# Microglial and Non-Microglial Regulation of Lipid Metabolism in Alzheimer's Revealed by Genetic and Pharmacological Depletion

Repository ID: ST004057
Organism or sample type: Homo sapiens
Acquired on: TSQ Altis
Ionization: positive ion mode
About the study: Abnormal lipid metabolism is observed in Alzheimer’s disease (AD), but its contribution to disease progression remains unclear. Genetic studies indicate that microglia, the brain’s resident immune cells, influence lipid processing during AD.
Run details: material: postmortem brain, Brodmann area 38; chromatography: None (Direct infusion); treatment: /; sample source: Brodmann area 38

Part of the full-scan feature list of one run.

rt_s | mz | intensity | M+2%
34 | 417.2 | 3.8e5 | -
34 | 520.3 | 3.3e5 | -
35 | 550.4 | 2.1e6 | -
35 | 277.1 | 1.6e6 | -
35 | 551.4 | 1.5e6 | -
35 | 227.0 | 1.4e6 | -
35 | 418.4 | 1.4e6 | 9
35 | 471.3 | 1.4e6 | 12
35 | 552.3 | 9.0e5 | -
35 | 310.1 | 7.1e5 | -
35 | 549.4 | 6.5e5 | -
35 | 291.1 | 6.1e5 | -
35 | 437.2 | 6.1e5 | -
35 | 347.2 | 4.1e5 | -
35 | 370.3 | 3.9e5 | -
35 | 470.2 | 3.6e5 | -
36 | 204.0 | 4.7e6 | -
36 | 327.1 | 2.3e6 | -
36 | 233.0 | 1.9e6 | -
36 | 267.0 | 1.6e6 | -
36 | 268.0 | 1.6e6 | -
36 | 423.2 | 1.5e6 | -
36 | 265.1 | 1.5e6 | -
36 | 511.4 | 1.0e6 | -
36 | 559.4 | 9.9e5 | -
36 | 264.1 | 9.1e5 | -
36 | 361.2 | 9.1e5 | -
36 | 588.5 | 8.7e5 | -
36 | 512.2 | 8.4e5 | -
36 | 353.1 | 7.0e5 | -
36 | 425.2 | 5.7e5 | -
36 | 266.2 | 5.4e5 | -
36 | 352.2 | 5.3e5 | -
36 | 573.3 | 5.2e5 | -
36 | 462.2 | 4.9e5 | -
36 | 232.1 | 4.7e5 | -
36 | 463.2 | 3.4e5 | -
37 | 337.1 | 7.0e6 | 6
37 | 576.4 | 1.6e6 | 17
37 | 213.1 | 1.4e6 | -
37 | 575.4 | 1.1e6 | -
37 | 211.0 | 1.0e6 | -
37 | 214.1 | 1.0e6 | -
37 | 589.4 | 9.8e5 | -
37 | 329.1 | 9.6e5 | -
37 | 501.3 | 8.0e5 | -
37 | 259.1 | 6.9e5 | -
37 | 387.3 | 6.9e5 | -
37 | 247.1 | 4.5e5 | -
37 | 388.2 | 4.2e5 | -
37 | 446.3 | 3.9e5 | -
37 | 210.1 | 3.9e5 | -
37 | 410.7 | 3.8e5 | -
37 | 237.1 | 3.5e5 | -
38 | 366.2 | 4.7e6 | -
38 | 219.1 | 2.5e6 | -
38 | 218.1 | 2.4e6 | -
38 | 289.1 | 2.1e6 | -
38 | 517.3 | 1.8e6 | -
38 | 515.3 | 1.2e6 | -
38 | 518.3 | 1.2e6 | -
38 | 295.1 | 1.0e6 | -
38 | 309.1 | 9.2e5 | -
38 | 255.1 | 9.2e5 | -
38 | 223.1 | 9.2e5 | -
38 | 393.2 | 7.4e5 | -
38 | 220.1 | 7.1e5 | -
38 | 357.1 | 6.5e5 | -
38 | 299.1 | 6.5e5 | -
38 | 221.1 | 6.3e5 | -
38 | 275.1 | 6.3e5 | -
38 | 297.1 | 6.0e5 | -
38 | 443.2 | 5.9e5 | -
38 | 571.3 | 4.1e5 | -
38 | 314.2 | 3.7e5 | -
38 | 201.1 | 1.5e6 | -
38 | 287.1 | 1.2e6 | -
38 | 467.3 | 1.2e6 | -
38 | 355.1 | 1.1e6 | -
38 | 401.3 | 9.7e5 | -
38 | 354.2 | 9.2e5 | -
38 | 466.3 | 5.6e5 | -
38 | 524.3 | 5.0e5 | -
39 | 395.1 | 1.4e6 | 11
39 | 503.2 | 8.6e5 | -
39 | 453.2 | 6.8e5 | -
39 | 452.3 | 5.7e5 | -
39 | 543.2 | 5.0e5 | -
39 | 394.3 | 4.9e5 | -
39 | 581.4 | 4.4e5 | -
39 | 348.2 | 4.4e5 | -
39 | 203.0 | 3.8e5 | -
39 | 542.3 | 3.8e5 | -
40 | 293.2 | 2.6e6 | -
40 | 455.2 | 1.7e6 | -
40 | 454.3 | 1.1e6 | -
40 | 361.2 | 6.0e5 | -
40 | 271.0 | 5.5e5 | -
40 | 523.4 | 4.9e5 | -
40 | 534.2 | 4.1e5 | -
40 | 535.3 | 3.2e5 | -
41 | 241.1 | 1.8e6 | -
41 | 402.3 | 1.4e6 | -
41 | 205.0 | 1.4e6 | -
41 | 457.3 | 1.1e6 | -
41 | 206.0 | 9.1e5 | -
41 | 311.1 | 9.1e5 | -
41 | 207.1 | 8.8e5 | -
41 | 538.3 | 8.8e5 | -
41 | 235.1 | 8.5e5 | -
41 | 310.1 | 8.2e5 | -
41 | 363.2 | 6.2e5 | -
41 | 309.2 | 5.7e5 | -
41 | 319.1 | 4.3e5 | -
42 | 325.1 | 1.6e6 | -
42 | 427.2 | 1.4e6 | -
42 | 256.2 | 9.1e5 | -
42 | 481.2 | 6.0e5 | -
42 | 589.4 | 4.8e5 | -
42 | 324.2 | 4.7e5 | -
42 | 482.3 | 4.3e5 | -
42 | 440.3 | 4.1e5 | -
42 | 483.3 | 4.0e5 | -
42 | 367.2 | 3.8e5 | -
42 | 371.2 | 3.4e5 | -
42 | 590.4 | 3.3e5 | -
42 | 335.1 | 1.5e6 | -
42 | 532.3 | 1.1e6 | -
42 | 288.1 | 6.5e5 | -
42 | 425.2 | 5.9e5 | -
42 | 273.1 | 5.6e5 | -
42 | 531.4 | 5.4e5 | -
42 | 334.3 | 5.3e5 | -
42 | 598.4 | 5.0e5 | -
42 | 289.1 | 4.9e5 | -
42 | 382.2 | 3.6e5 | -
42 | 323.1 | 3.5e5 | -
43 | 458.3 | 8.3e5 | -
43 | 582.4 | 7.2e5 | -
43 | 583.3 | 6.2e5 | -
43 | 411.2 | 5.3e5 | -
43 | 247.0 | 5.3e5 | -
43 | 512.3 | 5.1e5 | -
43 | 404.3 | 4.5e5 | -
43 | 509.2 | 4.4e5 | -
43 | 275.1 | 4.1e5 | -
43 | 410.4 | 3.4e5 | -
44 | 415.2 | 1.0e6 | -
44 | 328.2 | 1.0e6 | -
44 | 307.1 | 8.9e5 | -
44 | 244.1 | 8.1e5 | -
44 | 539.4 | 6.6e5 | -
44 | 540.3 | 6.5e5 | -
44 | 329.2 | 6.0e5 | -
44 | 379.3 | 5.3e5 | 25
44 | 435.2 | 5.0e5 | -
44 | 471.3 | 3.8e5 | -
45 | 295.1 | 2.2e6 | -
45 | 214.2 | 1.5e6 | -
45 | 432.3 | 1.4e6 | 8
45 | 367.2 | 1.2e6 | -
45 | 366.2 | 1.1e6 | -
45 | 294.1 | 9.5e5 | -
45 | 215.0 | 8.0e5 | -
45 | 468.2 | 4.5e5 | -
45 | 470.3 | 4.2e5 | -
45 | 431.3 | 3.5e5 | -
45 | 593.3 | 3.2e5 | -
46 | 299.1 | 1.2e6 | -
46 | 550.5 | 1.0e6 | -
46 | 443.3 | 8.6e5 | -
46 | 499.3 | 8.4e5 | -
46 | 251.1 | 8.0e5 | -
46 | 444.2 | 6.8e5 | -
46 | 464.3 | 5.2e5 | -
46 | 357.2 | 4.8e5 | -
46 | 399.2 | 3.5e5 | -
46 | 346.2 | 3.4e5 | -
47 | 418.2 | 9.7e5 | 22
47 | 363.2 | 8.0e5 | -
47 | 203.0 | 7.8e5 | -
47 | 416.2 | 7.7e5 | -
47 | 483.3 | 7.2e5 | -
47 | 548.4 | 5.8e5 | -
47 | 319.1 | 5.6e5 | -
47 | 343.1 | 4.9e5 | -
47 | 462.2 | 4.1e5 | -
47 | 302.1 | 3.4e5 | -
47 | 202.1 | 3.4e5 | -
47 | 364.1 | 3.3e5 | -
47 | 311.1 | 1.6e6 | -
47 | 446.2 | 1.1e6 | -
47 | 329.1 | 8.6e5 | -
47 | 445.2 | 8.1e5 | -
47 | 541.3 | 7.0e5 | -
47 | 234.0 | 5.6e5 | -
47 | 272.1 | 5.6e5 | -
47 | 310.2 | 4.9e5 | -
47 | 542.3 | 4.7e5 | -
47 | 273.1 | 4.6e5 | -
